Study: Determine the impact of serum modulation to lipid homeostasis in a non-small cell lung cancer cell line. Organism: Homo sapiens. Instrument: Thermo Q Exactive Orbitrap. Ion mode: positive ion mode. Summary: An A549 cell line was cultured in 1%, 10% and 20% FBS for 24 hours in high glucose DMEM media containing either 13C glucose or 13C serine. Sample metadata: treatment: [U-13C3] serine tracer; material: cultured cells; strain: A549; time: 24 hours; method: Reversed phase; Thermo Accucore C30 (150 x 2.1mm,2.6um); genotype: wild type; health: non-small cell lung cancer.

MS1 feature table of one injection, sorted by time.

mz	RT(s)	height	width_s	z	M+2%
671.242	933	2.1e5	25	-	-
661.526	934	1.1e5	10	-	-
388.357	935	9.7e4	7	1	-
649.401	936	1.8e5	7	-	-
694.459	936	1.4e5	6	1	-
666.427	937	1.8e5	7	1	-
650.404	938	8.7e4	7	-	-
776.579	939	3.9e5	8	1	15
485.360	940	9.5e4	7	1	-
463.378	940	1.2e5	7	-	-
696.475	941	7.1e5	11	1	7
791.307	942	2.3e5	6	1	-
774.280	942	1.3e5	6	1	-
819.339	942	9.5e4	7	1	-
689.179	942	8.7e4	22	-	-
686.182	944	5.8e5	24	-	-
876.290	944	8.8e4	7	-	-
878.282	945	1.4e5	13	-	-
793.322	945	9.9e4	5	-	-
701.430	945	2.1e5	11	1	-
879.283	945	1.3e5	11	1	43
891.514	945	1.1e5	8	1	-
852.554	945	9.8e4	10	1	32
687.182	946	3.1e5	22	1	-
724.506	946	6.1e5	12	1	11
886.559	946	5.1e5	7	1	16
874.274	949	1.8e5	7	1	-
862.559	949	1.1e5	11	-	-
666.427	949	8.8e4	8	1	-
649.401	950	3.3e5	7	1	10
626.215	950	1.3e5	20	1	-
477.467	951	1.2e5	8	1	-
694.459	951	8.7e4	7	1	-
752.522	951	3.3e5	9	1	14
496.509	956	4.0e5	7	1	-
397.146	956	3.8e5	283	-	-
479.482	957	3.9e5	7	1	-
524.540	957	1.4e5	7	1	-
823.297	957	1.4e5	12	1	-
702.505	958	4.7e5	23	-	-
